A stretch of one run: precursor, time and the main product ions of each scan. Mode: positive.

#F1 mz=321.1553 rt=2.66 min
- 83.051 | 5
- 84.082 | 4
- 110.076 | 3
- 130.067 | 5
- 135.070 | 11
- 136.069 | 4
- 164.069 | 5
- 185.081 | 7
- 203.093 | 100
- 204.097 | 13
- 205.095 | 4
- 219.112 | 13
- 221.105 | 40
- 222.105 | 8
- 233.131 | 4
- 234.081 | 5
- 235.114 | 3
- 243.112 | 5
- 260.151 | 4
- 303.144 | 16
- 319.164 | 9
- 321.156 | 72

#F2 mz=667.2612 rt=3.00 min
- 140.072 | 13
- 164.074 | 10
- 182.083 | 11
- 208.098 | 37
- 209.109 | 7
- 259.109 | 9
- 273.125 | 30
- 274.125 | 11
- 285.125 | 7
- 287.140 | 32
- 301.120 | 42
- 302.196 | 9
- 303.135 | 20
- 305.148 | 8
- 313.119 | 9
- 319.130 | 100
- 320.132 | 17
- 321.143 | 28
- 331.129 | 25
- 337.140 | 14
- 349.141 | 49
- 466.187 | 7

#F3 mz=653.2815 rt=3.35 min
- 140.071 | 3
- 148.076 | 4
- 208.097 | 2
- 261.124 | 8
- 262.129 | 2
- 273.126 | 2
- 285.122 | 3
- 287.140 | 4
- 302.128 | 3
- 303.135 | 48
- 304.138 | 11
- 313.120 | 2
- 315.135 | 2
- 319.127 | 7
- 320.135 | 3
- 321.145 | 100
- 322.149 | 20
- 323.154 | 2
- 380.199 | 2
- 589.261 | 2
- 591.275 | 2
- 651.289 | 2

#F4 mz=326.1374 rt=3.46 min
- 136.076 | 47
- 137.081 | 5
- 140.070 | 6
- 141.079 | 4
- 146.061 | 33
- 147.068 | 26
- 148.075 | 15
- 164.071 | 100
- 165.073 | 13
- 182.082 | 15
- 215.120 | 5
- 242.106 | 6
- 243.113 | 15
- 247.078 | 4
- 256.124 | 5
- 260.114 | 4
- 261.124 | 11
- 282.207 | 9
- 302.124 | 4
- 303.134 | 10
- 321.143 | 5
- 324.183 | 6

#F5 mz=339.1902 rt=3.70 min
- 83.086 | 1
- 122.061 | 1
- 124.076 | 3
- 126.092 | 2
- 131.084 | 1
- 136.076 | 34
- 137.079 | 3
- 149.060 | 2
- 150.063 | 1
- 164.071 | 100
- 165.074 | 9
- 166.082 | 1
- 182.081 | 11
- 183.081 | 1
- 337.212 | 1

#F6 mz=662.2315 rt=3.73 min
- 221.097 | 1
- 225.092 | 1
- 249.091 | 4
- 253.088 | 1
- 267.103 | 25
- 268.106 | 4
- 277.087 | 2
- 285.113 | 3
- 295.097 | 100
- 296.101 | 18
- 297.104 | 3
- 313.107 | 9
- 314.112 | 2

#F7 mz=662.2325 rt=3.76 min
- 182.080 | 2
- 225.087 | 1
- 249.090 | 4
- 267.102 | 24
- 268.104 | 3
- 277.084 | 2
- 285.115 | 3
- 287.141 | 2
- 295.098 | 100
- 296.100 | 19
- 297.102 | 3
- 303.133 | 2
- 313.110 | 9
- 314.114 | 3
- 321.170 | 1
- 323.143 | 2
- 325.163 | 2
- 335.157 | 3
- 361.174 | 13
- 362.177 | 1
- 383.205 | 2
- 395.148 | 1

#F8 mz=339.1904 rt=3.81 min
- 83.087 | 2
- 91.056 | 1
- 100.077 | 2
- 108.083 | 1
- 126.092 | 3
- 133.101 | 1
- 136.076 | 40
- 137.079 | 1
- 164.071 | 100
- 165.074 | 10
- 182.082 | 13
- 183.088 | 1
- 234.149 | 2
- 296.224 | 3
- 323.092 | 1

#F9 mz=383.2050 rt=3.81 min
- 84.082 | 5
- 120.079 | 4
- 133.100 | 4
- 148.077 | 4
- 161.133 | 4
- 181.101 | 3
- 210.114 | 5
- 212.163 | 4
- 259.146 | 5
- 266.175 | 4
- 267.174 | 5
- 295.154 | 4
- 302.191 | 5
- 309.138 | 4
- 319.192 | 5
- 348.186 | 5
- 364.208 | 4
- 365.194 | 10
- 366.245 | 4
- 381.189 | 9
- 381.246 | 5
- 383.205 | 100

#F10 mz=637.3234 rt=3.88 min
- 271.145 | 2
- 287.141 | 4
- 305.151 | 5
- 325.160 | 2
- 333.064 | 2
- 343.166 | 36
- 344.173 | 100
- 345.177 | 22
- 346.183 | 3
- 468.250 | 3
- 469.257 | 22
- 470.262 | 7
- 471.267 | 1
- 512.240 | 13
- 513.243 | 5
- 637.323 | 44

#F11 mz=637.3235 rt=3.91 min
- 148.076 | 4
- 245.128 | 5
- 257.130 | 5
- 261.124 | 10
- 271.146 | 4
- 287.140 | 34
- 288.143 | 8
- 303.135 | 61
- 304.138 | 12
- 305.150 | 34
- 306.153 | 5
- 319.130 | 6
- 321.145 | 100
- 322.148 | 16
- 343.167 | 28
- 344.174 | 85
- 345.177 | 16
- 469.258 | 16
- 470.260 | 5
- 512.240 | 10
- 573.270 | 4
- 637.324 | 30

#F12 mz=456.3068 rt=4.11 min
- 84.080 | 3
- 86.061 | 3
- 87.046 | 5
- 95.086 | 2
- 104.070 | 4
- 107.087 | 3
- 123.116 | 4
- 128.081 | 3
- 133.103 | 3
- 144.101 | 3
- 145.098 | 3
- 146.093 | 100
- 147.096 | 7
- 212.164 | 4
- 238.181 | 3
- 435.289 | 4
- 436.291 | 3
- 438.296 | 5
- 440.268 | 3
- 453.268 | 3
- 454.289 | 9
- 456.308 | 77

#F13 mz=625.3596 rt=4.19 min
- 301.155 | 6
- 329.150 | 3
- 331.955 | 2
- 343.166 | 7
- 344.174 | 17
- 345.176 | 5
- 367.211 | 2
- 393.970 | 3
- 455.988 | 3
- 468.250 | 42
- 469.253 | 16
- 470.257 | 2
- 475.995 | 4
- 477.992 | 6
- 540.006 | 12
- 541.010 | 2
- 558.017 | 4
- 593.334 | 34
- 594.336 | 11
- 595.339 | 3
- 622.029 | 100
- 623.032 | 23

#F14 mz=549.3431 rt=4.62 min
- 227.157 | 2
- 259.147 | 1
- 271.147 | 1
- 285.160 | 1
- 299.177 | 54
- 300.183 | 100
- 301.187 | 27
- 302.192 | 3
- 424.260 | 17
- 425.268 | 22
- 426.273 | 11
- 427.277 | 1
- 546.342 | 2
- 547.294 | 1
- 547.342 | 2
- 549.343 | 36

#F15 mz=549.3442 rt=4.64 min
- 227.155 | 2
- 285.162 | 2
- 299.176 | 49
- 300.184 | 100
- 301.188 | 22
- 302.189 | 2
- 424.259 | 11
- 425.267 | 18
- 426.272 | 7
- 546.346 | 1
- 547.350 | 2
- 549.344 | 28

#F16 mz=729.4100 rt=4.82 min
- 147.114 | 5
- 179.109 | 5
- 189.125 | 5
- 203.144 | 4
- 269.109 | 14
- 271.061 | 6
- 275.120 | 6
- 287.119 | 23
- 305.127 | 60
- 306.132 | 11
- 329.098 | 4
- 351.211 | 6
- 478.192 | 4
- 499.163 | 4
- 499.259 | 100
- 500.264 | 37
- 501.273 | 5
- 501.319 | 14
- 709.410 | 5
- 726.424 | 11
- 727.342 | 7
- 727.413 | 17

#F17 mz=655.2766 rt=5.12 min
- 123.081 | 3
- 135.118 | 3
- 149.133 | 4
- 153.097 | 2
- 159.078 | 3
- 165.088 | 2
- 237.148 | 2
- 238.115 | 2
- 273.186 | 3
- 291.194 | 3
- 293.201 | 3
- 307.172 | 3
- 309.165 | 3
- 329.136 | 3
- 341.202 | 2
- 343.162 | 2
- 366.165 | 3
- 596.260 | 4
- 652.386 | 4
- 652.439 | 4
- 653.385 | 6
- 655.275 | 100

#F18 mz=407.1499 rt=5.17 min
- 93.070 | 2
- 107.050 | 100
- 108.052 | 6
- 121.064 | 2
- 121.101 | 2
- 123.045 | 45
- 124.047 | 4
- 145.100 | 3
- 149.062 | 3
- 149.131 | 2
- 165.055 | 51
- 166.060 | 4
- 179.070 | 4
- 208.102 | 2
- 271.099 | 7
- 285.119 | 2
- 301.107 | 5
- 357.214 | 2
- 368.224 | 3
- 404.280 | 2
- 405.226 | 2
- 405.270 | 2

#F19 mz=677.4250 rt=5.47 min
- 93.066 | 3
- 135.083 | 6
- 137.060 | 5
- 159.119 | 3
- 207.099 | 3
- 247.173 | 4
- 255.118 | 3
- 291.091 | 4
- 304.229 | 4
- 347.180 | 4
- 349.199 | 6
- 351.207 | 6
- 367.173 | 4
- 367.206 | 6
- 371.137 | 4
- 600.181 | 4
- 657.391 | 4
- 658.386 | 3
- 659.411 | 7
- 674.375 | 5
- 675.401 | 19
- 677.421 | 100

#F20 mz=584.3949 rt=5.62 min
- 123.080 | 1
- 145.101 | 1
- 149.063 | 1
- 163.112 | 1
- 230.118 | 1
- 237.113 | 1
- 258.151 | 1
- 272.159 | 1
- 273.169 | 1
- 281.133 | 1
- 286.185 | 1
- 448.322 | 1
- 466.330 | 2
- 484.343 | 3
- 485.353 | 1
- 581.244 | 1
- 581.329 | 1
- 581.383 | 1
- 582.373 | 1
- 584.395 | 100

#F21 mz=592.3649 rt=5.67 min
- 123.042 | 7
- 131.049 | 4
- 131.085 | 5
- 147.115 | 4
- 179.068 | 4
- 235.128 | 4
- 237.115 | 4
- 243.176 | 3
- 255.122 | 4
- 295.150 | 3
- 309.081 | 3
- 329.138 | 3
- 335.219 | 4
- 444.320 | 3
- 531.294 | 5
- 556.339 | 7
- 574.350 | 29
- 575.351 | 17
- 576.359 | 5
- 589.370 | 8
- 590.369 | 6
- 592.362 | 100

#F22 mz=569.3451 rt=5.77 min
- 123.041 | 3
- 123.082 | 2
- 127.001 | 17
- 135.117 | 3
- 137.058 | 3
- 142.941 | 2
- 191.067 | 3
- 197.078 | 2
- 209.076 | 3
- 325.165 | 3
- 437.190 | 5
- 465.334 | 95
- 466.338 | 28
- 467.338 | 5
- 481.321 | 4
- 483.340 | 6
- 525.355 | 5
- 566.335 | 3
- 567.273 | 10
- 567.342 | 5
- 567.395 | 3
- 569.343 | 100

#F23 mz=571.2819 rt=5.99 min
- 109.104 | 4
- 123.042 | 8
- 133.103 | 5
- 147.116 | 6
- 161.132 | 5
- 175.148 | 9
- 189.166 | 8
- 203.178 | 4
- 205.193 | 5
- 217.195 | 10
- 237.112 | 5
- 273.161 | 11
- 393.352 | 4
- 411.359 | 6
- 465.341 | 6
- 525.355 | 10
- 526.355 | 5
- 555.267 | 5
- 556.266 | 6
- 568.403 | 5
- 569.278 | 100
- 569.349 | 49

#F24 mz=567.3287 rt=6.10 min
- 81.069 | 6
- 123.070 | 6
- 123.118 | 8
- 127.000 | 17
- 142.938 | 8
- 147.114 | 7
- 163.076 | 8
- 297.084 | 6
- 463.198 | 5
- 463.320 | 67
- 464.322 | 18
- 481.323 | 6
- 483.352 | 6
- 523.276 | 5
- 525.285 | 16
- 526.286 | 5
- 541.282 | 6
- 565.249 | 9
- 565.299 | 8
- 565.335 | 10
- 565.383 | 6
- 567.332 | 100

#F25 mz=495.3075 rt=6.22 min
- 109.101 | 10
- 121.059 | 5
- 123.042 | 8
- 131.087 | 4
- 137.057 | 6
- 137.099 | 6
- 147.115 | 5
- 159.116 | 5
- 177.160 | 6
- 189.165 | 7
- 223.094 | 5
- 237.110 | 5
- 265.107 | 5
- 267.126 | 5
- 268.173 | 5
- 295.155 | 5
- 315.129 | 4
- 451.318 | 8
- 479.296 | 6
- 493.307 | 6
- 493.354 | 5
- 495.307 | 100

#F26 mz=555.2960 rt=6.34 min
- 137.062 | 3
- 142.937 | 3
- 159.116 | 3
- 195.105 | 3
- 197.082 | 3
- 237.112 | 3
- 251.122 | 2
- 267.119 | 2
- 295.153 | 5
- 409.241 | 3
- 423.266 | 3
- 467.241 | 5
- 496.280 | 3
- 496.314 | 3
- 497.284 | 3
- 501.293 | 4
- 517.282 | 3
- 536.249 | 3
- 552.303 | 3
- 553.262 | 6
- 553.358 | 6
- 555.296 | 100

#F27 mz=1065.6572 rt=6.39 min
- 268.167 | 39
- 281.225 | 11
- 290.138 | 11
- 366.312 | 14
- 394.305 | 32
- 403.220 | 12
- 450.273 | 14
- 548.385 | 12
- 582.387 | 60
- 583.391 | 17
- 683.436 | 43
- 684.437 | 14
- 731.470 | 11
- 748.490 | 15
- 798.498 | 21
- 849.540 | 15
- 907.587 | 14
- 933.573 | 21
- 934.570 | 12
- 950.593 | 100
- 951.591 | 44
- 952.594 | 19

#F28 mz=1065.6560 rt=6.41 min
- 253.227 | 22
- 268.167 | 71
- 290.136 | 15
- 366.312 | 22
- 394.306 | 39
- 403.217 | 15
- 433.247 | 15
- 450.277 | 18
- 481.335 | 15
- 531.356 | 14
- 548.380 | 22
- 582.386 | 57
- 583.390 | 23
- 661.469 | 16
- 683.433 | 62
- 684.440 | 18
- 748.506 | 21
- 798.496 | 16
- 933.563 | 19
- 950.593 | 100
- 951.598 | 50
- 952.601 | 18

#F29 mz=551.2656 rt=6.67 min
- 123.041 | 3
- 142.941 | 5
- 163.074 | 2
- 237.111 | 2
- 255.128 | 1
- 333.171 | 2
- 366.316 | 1
- 479.240 | 2
- 479.284 | 1
- 480.244 | 2
- 480.292 | 3
- 492.254 | 3
- 493.256 | 2
- 503.310 | 3
- 520.246 | 3
- 521.243 | 2
- 523.271 | 5
- 548.366 | 2
- 549.266 | 2
- 549.326 | 2
- 549.364 | 3
- 551.265 | 100

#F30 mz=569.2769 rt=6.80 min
- 121.064 | 4
- 123.043 | 5
- 135.118 | 5
- 151.114 | 4
- 181.084 | 4
- 199.157 | 4
- 223.096 | 4
- 237.106 | 6
- 267.122 | 5
- 329.248 | 5
- 353.204 | 5
- 497.297 | 10
- 525.277 | 4
- 527.270 | 4
- 529.288 | 6
- 547.290 | 4
- 547.327 | 7
- 551.267 | 4
- 566.249 | 6
- 567.254 | 9
- 567.367 | 4
- 569.276 | 100

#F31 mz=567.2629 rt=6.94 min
- 219.136 | 1
- 237.112 | 1
- 270.148 | 1
- 435.214 | 1
- 467.244 | 3
- 479.209 | 2
- 493.220 | 1
- 495.284 | 2
- 507.248 | 1
- 521.255 | 2
- 523.270 | 10
- 524.273 | 4
- 525.279 | 1
- 537.245 | 2
- 538.220 | 3
- 539.268 | 7
- 540.268 | 3
- 543.301 | 2
- 549.250 | 2
- 550.249 | 1
- 565.243 | 30
- 567.260 | 100

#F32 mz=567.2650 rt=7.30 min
- 95.081 | 7
- 123.041 | 6
- 137.057 | 9
- 179.067 | 8
- 197.077 | 10
- 235.128 | 7
- 237.110 | 8
- 295.152 | 6
- 477.197 | 6
- 478.239 | 7
- 479.235 | 14
- 495.274 | 6
- 523.271 | 42
- 524.277 | 19
- 547.326 | 9
- 549.258 | 9
- 550.250 | 7
- 551.255 | 13
- 563.859 | 11
- 564.602 | 7
- 565.244 | 100
- 567.261 | 34

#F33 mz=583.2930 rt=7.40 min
- 107.084 | 8
- 123.041 | 7
- 123.116 | 6
- 177.094 | 9
- 179.072 | 9
- 195.098 | 8
- 251.125 | 7
- 283.118 | 7
- 293.141 | 5
- 311.142 | 7
- 323.150 | 8
- 511.314 | 6
- 521.236 | 6
- 523.233 | 18
- 524.285 | 6
- 535.278 | 6
- 537.248 | 7
- 581.282 | 19
- 583.290 | 100

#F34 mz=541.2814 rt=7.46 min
- 121.061 | 4
- 123.118 | 6
- 127.076 | 3
- 139.009 | 3
- 179.070 | 5
- 181.085 | 3
- 193.083 | 4
- 237.108 | 5
- 253.106 | 3
- 283.260 | 6
- 284.268 | 6
- 340.324 | 29
- 341.325 | 9
- 453.232 | 4
- 465.227 | 9
- 466.225 | 5
- 468.252 | 3
- 510.265 | 5
- 538.256 | 37
- 539.252 | 12
- 539.368 | 4
- 541.282 | 100

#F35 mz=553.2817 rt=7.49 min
- 113.059 | 4
- 123.040 | 3
- 123.080 | 3
- 133.086 | 5
- 179.070 | 3
- 181.085 | 4
- 195.101 | 3
- 237.111 | 4
- 251.126 | 3
- 267.121 | 5
- 293.177 | 3
- 323.148 | 3
- 367.193 | 4
- 393.355 | 3
- 521.243 | 4
- 522.261 | 4
- 523.265 | 4
- 536.242 | 3
- 551.265 | 100
- 553.282 | 63

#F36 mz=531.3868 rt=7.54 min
- 123.042 | 2
- 137.051 | 2
- 157.099 | 2
- 197.078 | 3
- 235.134 | 2
- 237.114 | 2
- 239.127 | 2
- 251.126 | 2
- 311.137 | 2
- 529.306 | 2
- 531.386 | 100

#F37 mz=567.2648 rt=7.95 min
- 95.084 | 5
- 237.113 | 7
- 251.124 | 10
- 295.154 | 10
- 306.207 | 5
- 465.333 | 5
- 477.268 | 6
- 481.274 | 5
- 495.277 | 9
- 510.234 | 8
- 523.271 | 23
- 524.241 | 12
- 525.252 | 5
- 533.256 | 7
- 539.268 | 15
- 540.273 | 8
- 565.284 | 100
- 567.261 | 76

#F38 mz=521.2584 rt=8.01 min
- 123.044 | 1
- 123.080 | 1
- 237.108 | 1
- 419.228 | 1
- 433.200 | 1
- 433.246 | 1
- 434.252 | 1
- 448.227 | 1
- 449.270 | 3
- 461.353 | 1
- 462.243 | 6
- 463.250 | 2
- 493.261 | 4
- 494.261 | 1
- 506.241 | 1
- 519.265 | 17
- 521.256 | 100

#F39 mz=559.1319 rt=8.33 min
- 123.039 | 7
- 123.079 | 4
- 137.060 | 5
- 139.071 | 5
- 179.068 | 6
- 181.085 | 9
- 197.077 | 7
- 209.077 | 4
- 223.065 | 5
- 237.112 | 6
- 287.001 | 5
- 295.154 | 10
- 301.060 | 6
- 301.211 | 11
- 311.147 | 7
- 357.067 | 5
- 367.211 | 8
- 427.233 | 4
- 539.233 | 7
- 557.246 | 5
- 557.391 | 5
- 559.132 | 100

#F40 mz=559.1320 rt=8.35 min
- 123.042 | 13
- 137.058 | 8
- 179.103 | 5
- 181.084 | 13
- 195.098 | 7
- 197.079 | 23
- 209.078 | 6
- 223.094 | 9
- 225.058 | 9
- 237.110 | 19
- 255.122 | 8
- 295.152 | 9
- 311.145 | 11
- 539.249 | 7
- 557.410 | 6
- 559.133 | 100

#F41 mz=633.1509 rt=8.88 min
- 123.042 | 7
- 137.055 | 4
- 181.082 | 4
- 193.081 | 4
- 195.102 | 3
- 197.077 | 5
- 223.065 | 3
- 226.044 | 3
- 255.123 | 4
- 263.133 | 4
- 279.148 | 4
- 295.154 | 4
- 301.060 | 4
- 329.157 | 3
- 356.067 | 4
- 357.073 | 7
- 367.179 | 4
- 373.102 | 3
- 631.331 | 7
- 631.412 | 4
- 631.448 | 5
- 633.150 | 100

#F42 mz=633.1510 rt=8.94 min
- 123.080 | 6
- 179.069 | 5
- 180.112 | 5
- 184.894 | 5
- 193.085 | 5
- 195.098 | 5
- 197.080 | 11
- 223.090 | 7
- 237.108 | 5
- 251.124 | 6
- 255.121 | 6
- 263.161 | 5
- 291.158 | 5
- 301.062 | 5
- 325.168 | 5
- 327.173 | 8
- 355.070 | 6
- 357.067 | 7
- 363.180 | 5
- 631.330 | 7
- 631.462 | 5
- 633.151 | 100

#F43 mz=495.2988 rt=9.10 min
- 121.063 | 11
- 123.043 | 8
- 137.094 | 6
- 163.072 | 8
- 165.050 | 6
- 181.084 | 11
- 184.892 | 6
- 193.084 | 5
- 197.080 | 6
- 223.059 | 5
- 223.098 | 5
- 237.111 | 22
- 251.086 | 5
- 264.093 | 6
- 265.143 | 7
- 307.156 | 5
- 311.152 | 6
- 435.235 | 5
- 493.195 | 5
- 493.233 | 12
- 493.285 | 7
- 495.301 | 100

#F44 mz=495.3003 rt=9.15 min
- 123.040 | 23
- 124.050 | 6
- 137.057 | 13
- 179.068 | 10
- 181.083 | 8
- 193.088 | 22
- 195.098 | 10
- 209.079 | 18
- 219.101 | 9
- 221.117 | 9
- 223.094 | 7
- 237.109 | 16
- 251.124 | 11
- 265.105 | 8
- 265.145 | 8
- 295.117 | 6
- 295.148 | 6
- 309.169 | 14
- 323.150 | 9
- 325.164 | 11
- 493.272 | 10
- 495.301 | 100

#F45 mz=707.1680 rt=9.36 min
- 101.060 | 4
- 123.040 | 4
- 137.060 | 3
- 165.059 | 3
- 184.887 | 3
- 193.081 | 4
- 197.078 | 3
- 235.129 | 3
- 237.111 | 3
- 242.850 | 3
- 253.111 | 4
- 309.161 | 4
- 314.168 | 3
- 329.159 | 5
- 351.174 | 3
- 356.076 | 4
- 357.072 | 3
- 365.199 | 5
- 409.215 | 3
- 425.219 | 4
- 705.466 | 3
- 707.167 | 100

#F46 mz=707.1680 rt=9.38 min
- 123.040 | 2
- 137.060 | 3
- 165.053 | 2
- 179.107 | 3
- 181.082 | 3
- 197.076 | 2
- 209.077 | 3
- 211.096 | 2
- 223.064 | 2
- 237.109 | 4
- 255.122 | 2
- 283.115 | 2
- 299.072 | 2
- 307.152 | 2
- 311.136 | 3
- 351.179 | 2
- 355.075 | 4
- 357.073 | 2
- 358.068 | 3
- 359.031 | 2
- 381.190 | 2
- 707.169 | 100

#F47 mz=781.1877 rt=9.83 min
- 123.041 | 3
- 137.057 | 5
- 193.083 | 3
- 195.098 | 3
- 197.081 | 3
- 237.109 | 5
- 237.144 | 3
- 286.011 | 2
- 295.156 | 3
- 299.068 | 3
- 311.141 | 2
- 321.134 | 2
- 329.158 | 3
- 355.068 | 11
- 356.071 | 8
- 357.068 | 5
- 360.041 | 2
- 367.171 | 2
- 381.186 | 2
- 419.201 | 2
- 439.235 | 2
- 781.187 | 100

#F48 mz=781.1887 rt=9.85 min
- 123.040 | 6
- 179.070 | 5
- 179.105 | 4
- 181.084 | 3
- 193.084 | 3
- 195.105 | 3
- 197.079 | 6
- 209.080 | 8
- 225.072 | 4
- 237.111 | 4
- 253.142 | 3
- 285.011 | 4
- 295.153 | 5
- 299.061 | 6
- 309.161 | 4
- 355.070 | 6
- 356.067 | 6
- 357.072 | 7
- 385.186 | 3
- 425.212 | 3
- 439.229 | 4
- 781.189 | 100

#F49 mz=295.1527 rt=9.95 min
- 79.054 | 4
- 123.041 | 16
- 137.058 | 4
- 137.096 | 4
- 158.188 | 5
- 158.965 | 5
- 163.078 | 4
- 179.067 | 90
- 180.072 | 9
- 181.080 | 7
- 195.100 | 25
- 207.099 | 5
- 235.093 | 30
- 235.131 | 7
- 236.096 | 6
- 237.111 | 100
- 238.115 | 8
- 263.128 | 4
- 293.138 | 12
- 295.152 | 13

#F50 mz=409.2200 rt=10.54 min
- 123.044 | 35
- 137.060 | 16
- 177.088 | 26
- 179.067 | 77
- 179.104 | 30
- 181.084 | 15
- 193.085 | 24
- 195.098 | 40
- 209.077 | 14
- 221.112 | 22
- 223.094 | 45
- 235.131 | 13
- 237.110 | 100
- 279.158 | 18
- 291.159 | 19
- 295.151 | 23
- 349.164 | 20
- 349.199 | 19
- 351.182 | 34
- 407.203 | 18
- 407.236 | 17
- 409.220 | 68

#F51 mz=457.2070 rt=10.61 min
- 121.064 | 12
- 123.041 | 100
- 132.992 | 13
- 137.059 | 33
- 165.054 | 17
- 179.068 | 15
- 181.086 | 17
- 193.084 | 25
- 195.098 | 15
- 197.080 | 19
- 209.080 | 41
- 211.094 | 15
- 237.110 | 39
- 251.123 | 11
- 253.102 | 16
- 255.122 | 16
- 267.119 | 25
- 295.149 | 12
- 311.145 | 16
- 325.157 | 15
- 455.228 | 18
- 455.261 | 17

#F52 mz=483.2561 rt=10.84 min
- 123.042 | 63
- 137.058 | 28
- 177.088 | 20
- 179.068 | 35
- 179.104 | 24
- 181.084 | 45
- 195.098 | 38
- 197.078 | 30
- 209.080 | 22
- 221.117 | 27
- 223.093 | 38
- 235.132 | 44
- 237.109 | 100
- 251.125 | 26
- 277.145 | 21
- 293.141 | 21
- 295.152 | 77
- 311.148 | 23
- 351.174 | 22
- 481.242 | 31
- 481.270 | 40
- 483.256 | 34

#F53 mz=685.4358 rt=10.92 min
- 123.042 | 4
- 132.987 | 2
- 137.059 | 2
- 181.085 | 3
- 195.101 | 2
- 197.079 | 3
- 209.079 | 3
- 211.095 | 2
- 235.129 | 2
- 237.111 | 4
- 239.091 | 2
- 255.125 | 2
- 267.122 | 2
- 295.150 | 2
- 311.148 | 2
- 323.150 | 3
- 325.166 | 2
- 369.189 | 2
- 381.187 | 2
- 383.193 | 2
- 385.180 | 2
- 685.437 | 100

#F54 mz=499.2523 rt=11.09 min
- 121.063 | 19
- 123.043 | 63
- 137.058 | 28
- 158.964 | 22
- 179.068 | 35
- 181.084 | 53
- 193.084 | 24
- 195.101 | 44
- 197.077 | 24
- 209.077 | 32
- 223.094 | 21
- 235.130 | 25
- 237.110 | 100
- 239.123 | 21
- 251.124 | 23
- 255.121 | 22
- 295.155 | 39
- 309.169 | 27
- 311.149 | 19
- 369.187 | 24
- 497.269 | 29
- 499.248 | 26

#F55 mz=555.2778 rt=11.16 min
- 123.042 | 92
- 137.060 | 36
- 158.964 | 39
- 179.104 | 33
- 181.085 | 100
- 193.084 | 62
- 195.100 | 69
- 197.080 | 36
- 209.079 | 71
- 221.115 | 33
- 223.096 | 39
- 226.953 | 52
- 237.110 | 93
- 251.127 | 46
- 267.124 | 43
- 293.137 | 49
- 295.149 | 75
- 309.134 | 34
- 311.147 | 59
- 552.638 | 50
- 553.284 | 49
- 553.346 | 31

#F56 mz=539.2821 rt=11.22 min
- 123.042 | 8
- 137.057 | 4
- 179.070 | 4
- 181.084 | 12
- 193.083 | 5
- 195.100 | 7
- 197.080 | 4
- 209.079 | 7
- 223.095 | 4
- 237.110 | 16
- 281.297 | 20
- 282.280 | 100
- 283.285 | 23
- 293.138 | 4
- 295.152 | 9
- 299.306 | 21
- 307.151 | 5
- 309.129 | 4
- 409.219 | 5
- 411.234 | 4
- 537.258 | 8
- 539.284 | 6

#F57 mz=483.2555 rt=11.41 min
- 123.042 | 81
- 165.055 | 17
- 179.069 | 23
- 181.084 | 49
- 193.085 | 32
- 195.101 | 41
- 209.079 | 27
- 221.116 | 19
- 223.095 | 28
- 235.128 | 30
- 237.109 | 100
- 238.113 | 19
- 251.125 | 29
- 279.121 | 18
- 291.161 | 19
- 293.139 | 23
- 295.153 | 56
- 309.170 | 21
- 311.147 | 17
- 351.177 | 25
- 481.265 | 29
- 483.255 | 37

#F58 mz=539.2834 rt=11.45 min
- 123.043 | 26
- 137.058 | 15
- 163.074 | 9
- 177.088 | 9
- 179.069 | 13
- 181.083 | 21
- 193.084 | 16
- 195.099 | 18
- 197.079 | 10
- 209.078 | 14
- 223.094 | 14
- 235.131 | 22
- 237.111 | 44
- 251.127 | 18
- 267.121 | 19
- 281.298 | 11
- 282.281 | 100
- 283.283 | 17
- 295.155 | 25
- 299.307 | 25
- 537.262 | 24
- 539.280 | 11

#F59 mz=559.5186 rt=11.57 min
- 90.976 | 4
- 123.042 | 13
- 137.056 | 5
- 158.964 | 5
- 179.067 | 6
- 181.085 | 8
- 195.102 | 7
- 197.080 | 6
- 216.924 | 5
- 223.094 | 4
- 235.130 | 3
- 237.109 | 8
- 251.126 | 4
- 253.103 | 3
- 255.123 | 3
- 283.114 | 3
- 295.116 | 4
- 295.152 | 6
- 311.147 | 3
- 427.238 | 3
- 557.297 | 4
- 559.519 | 100

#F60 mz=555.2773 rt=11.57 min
- 90.976 | 30
- 121.062 | 33
- 123.042 | 75
- 137.057 | 45
- 158.965 | 43
- 181.084 | 63
- 193.084 | 36
- 195.100 | 85
- 197.078 | 39
- 209.081 | 40
- 223.095 | 34
- 226.954 | 31
- 237.110 | 100
- 251.124 | 56
- 265.103 | 36
- 279.120 | 28
- 295.153 | 48
- 309.169 | 27
- 311.147 | 39
- 351.176 | 27
- 552.635 | 34
- 553.287 | 45

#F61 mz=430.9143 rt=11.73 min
- 90.977 | 63
- 123.042 | 35
- 158.965 | 100
- 165.054 | 9
- 181.088 | 10
- 183.064 | 8
- 197.079 | 17
- 209.079 | 16
- 211.093 | 9
- 226.953 | 20
- 227.025 | 10
- 237.111 | 8
- 251.124 | 7
- 255.121 | 14
- 256.124 | 9
- 295.115 | 11
- 365.167 | 9
- 373.195 | 9
- 375.209 | 10
- 375.250 | 6
- 429.184 | 7
- 429.319 | 25

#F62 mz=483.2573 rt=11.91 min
- 121.064 | 17
- 123.042 | 47
- 137.056 | 26
- 163.075 | 23
- 177.090 | 19
- 179.068 | 41
- 181.085 | 42
- 193.083 | 20
- 195.100 | 42
- 197.078 | 24
- 209.077 | 33
- 223.094 | 25
- 237.111 | 100
- 251.126 | 42
- 279.122 | 20
- 295.151 | 50
- 325.160 | 22
- 351.177 | 20
- 353.190 | 21
- 365.195 | 21
- 481.254 | 27
- 483.259 | 25

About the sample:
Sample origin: Ceratotherium simum simum
Instrument: maXis
Preparation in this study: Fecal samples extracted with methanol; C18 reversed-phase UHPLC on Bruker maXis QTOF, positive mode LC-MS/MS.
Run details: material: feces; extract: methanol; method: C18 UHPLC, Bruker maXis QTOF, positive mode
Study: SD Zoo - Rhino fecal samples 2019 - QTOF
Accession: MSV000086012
